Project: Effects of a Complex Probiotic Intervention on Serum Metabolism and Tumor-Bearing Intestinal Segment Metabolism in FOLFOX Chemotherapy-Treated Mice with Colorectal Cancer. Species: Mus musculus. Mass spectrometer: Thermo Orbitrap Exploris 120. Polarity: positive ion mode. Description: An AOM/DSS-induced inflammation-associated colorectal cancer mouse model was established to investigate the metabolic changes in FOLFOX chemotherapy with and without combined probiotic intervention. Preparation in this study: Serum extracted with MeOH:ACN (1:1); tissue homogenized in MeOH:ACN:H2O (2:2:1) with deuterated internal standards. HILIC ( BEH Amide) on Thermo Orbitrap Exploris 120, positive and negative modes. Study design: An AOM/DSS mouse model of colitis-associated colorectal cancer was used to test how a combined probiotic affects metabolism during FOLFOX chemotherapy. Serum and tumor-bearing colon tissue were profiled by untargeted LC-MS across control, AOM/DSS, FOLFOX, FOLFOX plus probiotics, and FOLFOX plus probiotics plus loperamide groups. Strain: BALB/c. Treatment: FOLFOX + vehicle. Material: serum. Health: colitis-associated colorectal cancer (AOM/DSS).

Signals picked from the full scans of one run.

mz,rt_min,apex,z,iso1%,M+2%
436.218,2.85,7.5e4,-,-,-
176.983,2.85,7.4e4,-,-,-
135.028,2.85,7.2e4,-,-,-
105.066,2.85,5.6e4,-,-,-
246.134,2.86,1.1e6,-,-,-
148.097,2.86,6.7e5,-,-,-
256.094,2.86,5.9e5,1,11,-
184.073,2.86,3.0e5,-,-,-
217.118,2.86,2.8e5,-,-,-
221.092,2.86,2.6e5,-,-,-
144.982,2.86,2.5e5,-,-,-
297.121,2.86,1.9e5,-,-,-
102.055,2.86,1.4e5,-,-,-
146.980,2.86,1.3e5,-,-,-
144.066,2.86,1.2e5,-,-,-
463.195,2.86,1.1e5,-,-,-
447.221,2.86,1.1e5,-,-,-
112.050,2.86,7.8e4,-,-,-
156.077,2.87,5.1e5,-,-,-
496.340,2.87,5.0e5,1,25,-
703.574,2.87,4.9e5,1,37,-
524.371,2.87,4.0e5,1,34,-
914.062,2.87,2.5e5,1,32,47
525.102,2.87,2.3e5,-,-,-
257.116,2.87,2.0e5,-,-,-
507.145,2.87,1.9e5,-,-,-
898.084,2.87,1.7e5,-,-,-
242.079,2.87,1.4e5,-,-,-
719.554,2.87,1.2e5,-,-,-
781.060,2.87,1.1e5,-,-,-
368.229,2.87,1.1e5,-,-,-
666.030,2.87,7.8e4,-,-,-
400.016,2.87,7.7e4,-,-,-
969.580,2.87,6.5e4,-,-,-
108.011,2.88,2.9e6,-,-,-
1143.166,2.88,2.7e6,1,46,53
773.077,2.88,2.1e6,1,24,32
688.587,2.88,2.0e6,1,58,-
697.101,2.88,2.0e6,1,55,-
768.121,2.88,1.6e6,2,46,-
127.021,2.88,1.6e6,-,-,-
523.048,2.88,1.6e6,1,14,17
148.004,2.88,1.3e6,-,-,-
395.024,2.88,1.2e6,-,-,-
822.115,2.88,1.1e6,-,-,-
413.997,2.88,1.1e6,1,12,15
823.114,2.88,1.0e6,-,-,-
398.033,2.88,9.8e5,-,-,-
813.602,2.88,9.6e5,1,79,-
884.623,2.88,9.5e5,1,78,-
1001.125,2.88,9.5e5,-,-,-
518.092,2.88,8.1e5,-,-,-
948.129,2.88,7.8e5,-,-,-
1009.637,2.88,7.5e5,1,92,43
759.608,2.88,7.5e5,-,-,-
127.019,2.88,7.4e5,-,-,-
947.130,2.88,7.3e5,-,-,-
689.089,2.88,7.2e5,-,-,-
893.136,2.88,7.2e5,1,59,-
697.602,2.88,6.9e5,-,-,-
539.022,2.88,6.7e5,1,14,22
1080.659,2.88,6.6e5,-,-,-
387.036,2.88,6.2e5,2,39,-
634.594,2.88,6.1e5,-,-,-
699.576,2.88,6.1e5,1,61,-
648.063,2.88,5.9e5,1,23,24
830.628,2.88,5.7e5,-,-,-
630.073,2.88,5.5e5,-,-,-
143.048,2.88,5.5e5,-,-,-
163.978,2.88,5.2e5,-,-,-
707.563,2.88,5.1e5,1,52,-
645.054,2.88,4.7e5,1,55,-
814.103,2.88,4.6e5,1,61,-
758.569,2.88,4.5e5,1,40,-
270.010,2.88,4.5e5,-,-,-
770.069,2.88,4.3e5,1,52,-
955.643,2.88,4.1e5,-,-,-
770.119,2.88,4.1e5,-,-,-
939.616,2.88,3.9e5,-,-,-
1003.121,2.88,3.8e5,-,-,-
288.983,2.88,3.7e5,-,-,-
582.547,2.88,3.7e5,2,41,-
330.010,2.88,3.7e5,-,-,-
637.070,2.88,3.7e5,2,44,-
786.600,2.88,3.7e5,1,65,27
876.611,2.88,3.6e5,-,-,-
396.023,2.88,3.3e5,-,-,-
832.577,2.88,3.3e5,1,76,-
824.591,2.88,3.2e5,2,56,-
388.034,2.88,3.2e5,-,-,-
887.097,2.88,3.0e5,1,83,-
1022.151,2.88,3.0e5,-,-,-
505.058,2.88,3.0e5,-,-,-
762.083,2.88,2.9e5,1,69,-
895.084,2.88,2.8e5,1,85,-
789.049,2.88,2.8e5,1,31,31
806.569,2.88,2.6e5,1,48,-
398.020,2.88,2.6e5,-,-,-
306.994,2.88,2.6e5,-,-,-
1012.122,2.88,2.5e5,1,70,-
457.532,2.88,2.5e5,-,-,-
574.559,2.88,2.4e5,-,-,-
80.964,2.88,2.2e5,-,-,-
395.525,2.88,2.2e5,-,-,-
958.587,2.88,2.2e5,-,-,-
949.607,2.88,2.2e5,2,59,-
957.590,2.88,2.1e5,-,-,-
664.032,2.88,2.0e5,-,-,-
1039.079,2.88,1.9e5,-,-,-
575.557,2.88,1.8e5,-,-,-
520.039,2.88,1.8e5,-,-,-
810.600,2.88,1.8e5,-,-,-
656.047,2.88,1.6e5,1,45,-
700.077,2.88,1.6e5,-,-,-
332.517,2.88,1.6e5,-,-,-
701.076,2.88,1.5e5,-,-,-
632.161,2.88,1.5e5,-,-,-
645.557,2.88,1.4e5,-,-,-
291.016,2.88,1.4e5,-,-,-
520.338,2.88,1.4e5,-,-,-
834.606,2.88,1.4e5,-,-,-
782.568,2.88,1.4e5,-,-,-
762.586,2.88,1.3e5,-,-,-
110.007,2.88,1.3e5,-,-,-
888.596,2.88,1.3e5,-,-,-
273.018,2.88,1.2e5,-,-,-
710.567,2.88,1.2e5,-,-,-
813.679,2.88,1.2e5,-,-,-
400.030,2.88,1.2e5,-,-,-
273.006,2.88,1.1e5,-,-,-
843.569,2.88,1.1e5,-,-,-
163.969,2.88,8.3e4,-,-,-
686.201,2.88,8.1e4,-,-,-
906.077,2.88,7.7e4,-,-,-
219.076,2.88,7.4e4,-,-,-
234.087,2.88,6.8e4,-,-,-
204.995,2.89,8.7e5,1,12,-
553.315,2.89,5.2e5,-,-,-
1023.103,2.89,4.3e5,1,38,33
223.006,2.89,3.6e5,-,-,-
246.022,2.89,2.8e5,-,-,-
189.018,2.89,2.4e5,-,-,-
207.028,2.89,2.0e5,-,-,-
708.062,2.89,1.7e5,-,-,-
230.044,2.89,1.3e5,-,-,-
314.032,2.89,1.3e5,-,-,-
1021.092,2.89,1.2e5,-,-,-
1148.115,2.89,1.2e5,-,-,-
1041.077,2.89,9.2e4,-,-,-
157.097,2.90,1.8e6,-,-,-
168.044,2.90,1.5e6,-,-,-
274.165,2.90,4.1e5,-,-,-
190.082,2.90,3.1e5,-,-,-
143.118,2.90,2.3e5,-,-,-
88.039,2.90,2.0e5,-,-,-
585.554,2.90,1.3e5,1,59,-
718.555,2.90,1.2e5,-,-,-
249.098,2.90,1.1e5,-,-,-
968.582,2.90,6.9e4,-,-,-
290.269,2.90,6.8e4,-,-,-
147.113,2.91,1.6e6,-,-,-
425.251,2.91,7.0e5,1,22,-
267.095,2.91,5.7e5,-,-,-
120.048,2.91,5.6e5,-,-,-
283.069,2.91,5.3e5,-,-,-
133.097,2.91,4.3e5,-,-,-
274.274,2.91,3.1e5,-,-,-
469.047,2.91,3.0e5,-,-,-
84.081,2.91,2.7e5,-,-,-
115.087,2.91,1.6e5,-,-,-
161.128,2.91,1.5e5,-,-,-
160.097,2.91,1.4e5,-,-,-
309.166,2.91,1.3e5,-,-,-
593.538,2.91,1.3e5,-,-,-
189.160,2.91,1.2e5,-,-,-
236.103,2.91,1.0e5,-,-,-
198.124,2.91,9.1e4,-,-,-
280.103,2.91,8.7e4,-,-,-
145.097,2.91,6.9e4,-,-,-
407.076,2.92,3.2e6,1,13,8
203.053,2.92,2.6e6,-,-,-
106.086,2.92,2.2e6,-,-,-
391.102,2.92,1.9e6,-,-,-
406.079,2.92,7.8e5,-,-,-
276.101,2.92,7.6e5,-,-,-
219.026,2.92,6.8e5,-,-,-
160.037,2.92,6.7e5,-,-,-
83.060,2.92,5.9e5,-,-,-
390.105,2.92,4.8e5,-,-,-
153.088,2.92,4.4e5,-,-,-
279.039,2.92,4.4e5,-,-,-
344.032,2.92,4.3e5,-,-,-
101.071,2.92,4.0e5,-,-,-
168.077,2.92,3.7e5,-,-,-
266.054,2.92,3.6e5,-,-,-
250.080,2.92,3.1e5,-,-,-
359.124,2.92,3.0e5,1,18,-
88.076,2.92,2.9e5,-,-,-
263.074,2.92,2.9e5,-,-,-
97.076,2.92,2.6e5,-,-,-
